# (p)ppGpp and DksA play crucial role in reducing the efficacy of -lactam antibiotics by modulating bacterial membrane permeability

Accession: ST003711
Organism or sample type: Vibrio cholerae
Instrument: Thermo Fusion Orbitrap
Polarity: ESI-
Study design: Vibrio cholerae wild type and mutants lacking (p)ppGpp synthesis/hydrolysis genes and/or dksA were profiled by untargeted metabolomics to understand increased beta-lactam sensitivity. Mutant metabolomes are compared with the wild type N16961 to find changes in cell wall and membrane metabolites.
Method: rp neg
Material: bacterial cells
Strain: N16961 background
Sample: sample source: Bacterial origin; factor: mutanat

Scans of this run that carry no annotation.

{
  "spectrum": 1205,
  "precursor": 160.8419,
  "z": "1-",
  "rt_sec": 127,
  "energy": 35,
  "mz_values": [160.8417,54.2878,120.6459,110.5938,63.8965,62.5153,80.0922],
  "intensity_values": [100,39,37,34,33,33,32]
}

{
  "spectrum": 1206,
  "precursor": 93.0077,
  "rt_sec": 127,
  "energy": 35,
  "mz_values": [57.2335,74.7387],
  "intensity_values": [100,81]
}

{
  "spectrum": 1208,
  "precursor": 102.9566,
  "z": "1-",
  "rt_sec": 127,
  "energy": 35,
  "mz_values": [52.3943,59.8026,60.3370,70.6394,59.7835],
  "intensity_values": [100,95,94,87,87]
}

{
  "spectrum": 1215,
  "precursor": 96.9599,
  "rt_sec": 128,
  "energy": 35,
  "mz_values": [96.9598,79.9571,78.9588,79.0028,94.0424],
  "intensity_values": [100,54,23,1,1]
}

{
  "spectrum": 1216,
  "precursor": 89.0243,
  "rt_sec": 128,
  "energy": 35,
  "mz_values": [89.0241,75.4087,56.6234,63.6829,73.3988,52.5911],
  "intensity_values": [100,22,18,18,16,15]
}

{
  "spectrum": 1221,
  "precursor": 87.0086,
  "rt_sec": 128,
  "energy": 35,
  "mz_values": [69.2209,50.3923],
  "intensity_values": [100,89]
}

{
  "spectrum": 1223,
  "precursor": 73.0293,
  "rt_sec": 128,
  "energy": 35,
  "mz_values": [73.0292,56.3342,50.5905,62.4257],
  "intensity_values": [100,21,20,19]
}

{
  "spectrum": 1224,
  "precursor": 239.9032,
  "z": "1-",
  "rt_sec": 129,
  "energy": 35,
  "mz_values": [173.5541,123.8775,132.5472,187.3487,223.6378,91.8518,60.1468,73.8721,71.2055,51.7994,100.0946],
  "intensity_values": [100,86,34,31,30,27,27,27,26,26,24]
}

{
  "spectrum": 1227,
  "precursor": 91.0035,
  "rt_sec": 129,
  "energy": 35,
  "mz_values": [53.5138,76.0952,67.5884,59.3056,60.9451,56.5239,66.0247,51.1709,50.7573],
  "intensity_values": [100,93,91,89,88,88,83,79,75]
}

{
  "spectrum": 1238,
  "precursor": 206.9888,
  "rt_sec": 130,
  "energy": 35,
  "mz_values": [139.0009,162.9824,118.9926,75.0028,162.9251,101.9405,162.9991,117.9354,205.1450,63.9113,122.9607],
  "intensity_values": [100,57,51,36,29,22,21,18,18,17,15]
}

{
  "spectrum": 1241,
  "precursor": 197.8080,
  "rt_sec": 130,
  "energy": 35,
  "mz_values": [162.8386,197.8074,160.8417,61.9880,141.0166,118.1293,50.0010,59.0203],
  "intensity_values": [100,39,32,19,19,17,14,13]
}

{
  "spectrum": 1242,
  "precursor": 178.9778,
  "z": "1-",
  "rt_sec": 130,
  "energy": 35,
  "mz_values": [134.9877,90.9979,149.9983,169.0192,150.0186,69.0198],
  "intensity_values": [100,73,44,35,32,31]
}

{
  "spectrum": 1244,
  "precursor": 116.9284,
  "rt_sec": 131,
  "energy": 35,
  "mz_values": [73.0292,99.0085,99.9255,116.9283],
  "intensity_values": [100,7,2,1]
}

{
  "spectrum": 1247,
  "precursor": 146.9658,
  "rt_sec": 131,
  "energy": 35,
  "mz_values": [61.9881,59.0135,70.0309,52.0389,74.9099,56.9967],
  "intensity_values": [100,3,1,1,1,1]
}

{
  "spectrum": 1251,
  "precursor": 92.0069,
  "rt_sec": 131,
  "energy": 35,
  "mz_values": [84.3113,75.1992,70.2772,55.1637,88.2649,86.4785,56.3444,66.8692],
  "intensity_values": [100,99,90,88,84,79,78,76]
}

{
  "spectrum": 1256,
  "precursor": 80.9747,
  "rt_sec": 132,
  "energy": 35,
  "mz_values": [69.3973,74.5628,78.9904,71.2006],
  "intensity_values": [100,95,95,85]
}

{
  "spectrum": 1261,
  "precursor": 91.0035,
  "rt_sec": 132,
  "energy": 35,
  "mz_values": [62.9085,63.0620,66.9751,50.9917,86.0753,76.0443,84.0823,84.0120,62.9307,59.0242,73.9690,71.9133,74.0804,82.0804,81.8775,55.9124],
  "intensity_values": [100,97,93,85,85,84,83,81,80,77,77,76,71,69,68,67]
}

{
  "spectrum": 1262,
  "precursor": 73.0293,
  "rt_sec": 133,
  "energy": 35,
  "mz_values": [73.0290,70.2759,70.0457,54.3785,62.1942,52.9086,52.2173],
  "intensity_values": [100,24,23,23,22,21,21]
}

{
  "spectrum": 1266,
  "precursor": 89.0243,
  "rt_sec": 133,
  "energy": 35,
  "mz_values": [89.0241,72.6608,84.4233,71.2020,50.1765,57.2027,51.9548,71.4995,51.0432],
  "intensity_values": [100,18,17,17,16,16,15,14,14]
}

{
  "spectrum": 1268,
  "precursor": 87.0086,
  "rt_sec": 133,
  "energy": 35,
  "mz_values": [87.0084,60.5350,81.3467,55.0828,79.8159,65.2128,65.2844],
  "intensity_values": [100,83,80,79,73,67,66]
}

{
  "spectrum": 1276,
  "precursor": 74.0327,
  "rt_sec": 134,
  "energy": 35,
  "mz_values": [59.9002],
  "intensity_values": [100]
}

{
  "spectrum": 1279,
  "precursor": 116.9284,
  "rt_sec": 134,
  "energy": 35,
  "mz_values": [73.0292,99.0085,99.9255,116.9283],
  "intensity_values": [100,7,4,3]
}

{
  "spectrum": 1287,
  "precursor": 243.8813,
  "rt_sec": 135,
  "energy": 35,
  "mz_values": [127.8699,61.9881,235.1963,180.8640,197.9051,56.0476,77.0958],
  "intensity_values": [100,24,6,5,5,5,4]
}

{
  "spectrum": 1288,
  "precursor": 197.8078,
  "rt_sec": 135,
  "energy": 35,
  "mz_values": [162.8389,61.9881,160.8417,197.8078,153.9834,152.1429],
  "intensity_values": [100,42,38,29,8,8]
}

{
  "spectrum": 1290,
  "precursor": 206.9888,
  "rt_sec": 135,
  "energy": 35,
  "mz_values": [139.0009,118.9927,162.9823,75.0030,101.9405,162.8386,61.9880,127.8698,145.9307,192.8331,191.1754],
  "intensity_values": [100,51,48,38,21,13,11,11,10,8,8]
}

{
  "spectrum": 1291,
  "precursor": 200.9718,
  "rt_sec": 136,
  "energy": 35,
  "mz_values": [117.0188,73.0291,172.9764,181.8867,144.9814,58.9908],
  "intensity_values": [100,75,47,29,28,26]
}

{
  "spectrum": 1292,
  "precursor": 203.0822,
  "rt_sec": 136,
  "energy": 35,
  "mz_values": [118.0224,96.0375,195.9067,175.8416],
  "intensity_values": [100,53,49,42]
}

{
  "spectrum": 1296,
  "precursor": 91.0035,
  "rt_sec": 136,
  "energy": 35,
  "mz_values": [69.3324,80.2006,61.8591,69.2211,65.3414,84.1493,50.4863],
  "intensity_values": [100,92,92,91,87,86,84]
}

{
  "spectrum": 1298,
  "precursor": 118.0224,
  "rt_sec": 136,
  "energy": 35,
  "mz_values": [73.0292,74.0326,100.9256,99.0082,100.0117,118.0221,106.1459,86.9108],
  "intensity_values": [100,24,9,7,3,3,2,2]
}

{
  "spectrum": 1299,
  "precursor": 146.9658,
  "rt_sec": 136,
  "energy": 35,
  "mz_values": [61.9881],
  "intensity_values": [100]
}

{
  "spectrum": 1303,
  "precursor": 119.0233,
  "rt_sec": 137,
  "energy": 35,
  "mz_values": [73.0292,75.0334,74.0324,117.0030],
  "intensity_values": [100,67,56,42]
}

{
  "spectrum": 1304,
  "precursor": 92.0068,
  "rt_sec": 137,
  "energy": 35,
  "mz_values": [56.4350,54.3440,70.4587,71.8892,79.5290,53.1057,60.5990],
  "intensity_values": [100,96,92,92,92,86,83]
}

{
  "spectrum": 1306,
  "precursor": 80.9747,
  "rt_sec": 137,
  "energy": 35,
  "mz_values": [79.4113,51.7817,79.1167,53.0368,57.5395],
  "intensity_values": [100,98,90,89,87]
}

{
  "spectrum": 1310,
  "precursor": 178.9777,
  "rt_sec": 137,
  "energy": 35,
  "mz_values": [134.9877,90.9978,149.9997,150.0070,119.9023,150.0142,149.9845],
  "intensity_values": [100,95,22,20,12,12,12]
}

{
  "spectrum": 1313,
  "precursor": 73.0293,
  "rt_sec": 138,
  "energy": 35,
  "mz_values": [52.7735,50.0720,51.1587],
  "intensity_values": [100,97,97]
}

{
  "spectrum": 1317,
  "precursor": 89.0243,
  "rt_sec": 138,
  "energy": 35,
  "mz_values": [89.0242,71.1150,59.5816,69.2199],
  "intensity_values": [100,14,13,12]
}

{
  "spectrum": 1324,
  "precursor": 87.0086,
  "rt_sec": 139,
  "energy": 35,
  "mz_values": [87.0084,79.5577,63.7632,56.7667,73.6945,84.0289,62.4620],
  "intensity_values": [100,94,75,70,69,68,64]
}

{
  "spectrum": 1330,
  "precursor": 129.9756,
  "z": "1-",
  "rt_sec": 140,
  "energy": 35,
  "mz_values": [61.9881,51.1537,107.6391,64.7306,113.6896],
  "intensity_values": [100,2,2,2,2]
}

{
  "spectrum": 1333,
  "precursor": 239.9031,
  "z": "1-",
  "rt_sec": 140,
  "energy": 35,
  "mz_values": [173.5443,73.4132,117.5829,91.6449,170.8163,163.5600,135.3914,150.2729,80.5985,75.7949],
  "intensity_values": [100,28,27,27,26,26,25,24,23,23]
}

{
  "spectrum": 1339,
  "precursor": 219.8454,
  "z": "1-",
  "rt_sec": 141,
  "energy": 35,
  "mz_values": [129.8667,173.5432,219.8455,86.4513,68.4926,59.1363,71.3980,51.2506,78.3170,60.5146,103.4932,101.3893,51.2570,115.5414,64.4573,173.3197,160.1431,78.5069],
  "intensity_values": [100,84,48,33,33,31,30,30,29,29,29,29,28,28,27,26,25,24]
}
